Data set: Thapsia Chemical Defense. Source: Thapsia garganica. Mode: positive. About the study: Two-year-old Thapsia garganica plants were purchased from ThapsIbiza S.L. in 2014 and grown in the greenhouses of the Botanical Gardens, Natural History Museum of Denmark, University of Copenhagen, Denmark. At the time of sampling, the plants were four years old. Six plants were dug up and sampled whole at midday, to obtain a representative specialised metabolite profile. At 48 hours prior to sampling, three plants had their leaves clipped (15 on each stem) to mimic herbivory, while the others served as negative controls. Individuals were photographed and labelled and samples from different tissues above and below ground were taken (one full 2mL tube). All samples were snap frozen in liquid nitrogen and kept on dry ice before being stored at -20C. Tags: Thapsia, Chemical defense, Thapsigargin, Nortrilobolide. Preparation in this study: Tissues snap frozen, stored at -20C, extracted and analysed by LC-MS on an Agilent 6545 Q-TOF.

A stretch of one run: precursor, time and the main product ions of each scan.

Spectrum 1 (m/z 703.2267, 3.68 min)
strong (>30%): 703.2255
weak (<5%): 644.2106 557.1666 629.1877 671.2651 648.0728 609.2477 333.1667 686.2920

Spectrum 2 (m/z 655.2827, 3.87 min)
strong (>30%): 655.2766
medium (5-30%): 623.2496 637.2651 619.2542
weak (<5%): 587.2298 478.2520 605.2393 530.1903 498.1649 638.2642 624.2532

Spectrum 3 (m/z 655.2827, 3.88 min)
strong (>30%): 587.2295 499.2127 527.2072 595.2908 543.2377 559.2320 549.2490 521.2526 134.0600 498.1666 518.2311 623.2844 500.2209 609.2719 545.2169 517.2242
medium (5-30%): 529.2230 555.2037 470.1694 581.2744 457.1990 503.2068

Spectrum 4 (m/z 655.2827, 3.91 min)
strong (>30%): 655.2755 623.2477 619.2558 637.2655
medium (5-30%): 605.2372 587.2269 498.1657 568.2712 595.2535
weak (<5%): 577.2419 620.2598 530.1895 573.2119 609.2681 232.1044 595.2791 189.0902 611.2870 478.7838 563.2303 588.2327 231.1000

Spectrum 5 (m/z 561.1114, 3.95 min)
strong (>30%): 284.1560 73.0482 41.0386 123.0416 98.9845 166.9158 561.1063 266.0718 286.0382 124.0815
medium (5-30%): 227.0348 259.1285 283.1422 42.0297 284.2051 209.0267 123.0931 455.2669 543.1002 41.0634 211.8778 99.0380

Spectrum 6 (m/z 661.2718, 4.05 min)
strong (>30%): 618.2524 601.2427 643.2513 586.2269 600.2349 579.2620 629.2354
medium (5-30%): 472.2216 587.2231 569.2213 576.2452 611.2260 619.2532 558.2344 633.2631 517.1829 531.2232 520.2202 497.1967 585.2103 527.2047 616.2645

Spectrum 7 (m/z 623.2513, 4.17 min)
strong (>30%): 491.2084 564.2372
medium (5-30%): 518.2312 504.2165 503.2053 501.2300 492.2137 563.2274
weak (<5%): 511.2101 563.2658 547.2343 623.2474

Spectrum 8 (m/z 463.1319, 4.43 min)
strong (>30%): 281.0515 223.0640
medium (5-30%): 207.0327 355.0702 149.0450 73.0470 266.9995 341.0175 297.0831

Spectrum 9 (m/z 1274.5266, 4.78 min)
strong (>30%): 637.2653 638.2681 1274.5269

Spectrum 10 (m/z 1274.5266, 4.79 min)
strong (>30%): 637.2661 638.2699 619.2543 620.2601
medium (5-30%): 560.2393 641.2543 621.2617 385.1541 639.2735 499.2101 444.1925 559.2270 749.2851
weak (<5%): 637.7127 637.3994 407.0774 599.5072

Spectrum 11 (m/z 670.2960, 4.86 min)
strong (>30%): 588.2305 528.2112 544.2397 500.2163 546.2195 518.2277
medium (5-30%): 560.2371 140.0689 556.2073 620.2529 504.2111 501.2263 543.2360 529.2046 566.2468 545.2188 239.1542 527.2065 511.2676 514.1941 530.2219 513.2217

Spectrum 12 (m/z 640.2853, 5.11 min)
strong (>30%): 566.2476 421.2343 478.2318
medium (5-30%): 466.2304 504.2473 522.2211 522.2537 477.2258 476.2175 536.2717 493.2540 420.2304 461.2281 565.2432 463.2086 481.2551 536.2388 564.2680 480.2483 460.2231 450.2366 537.2464
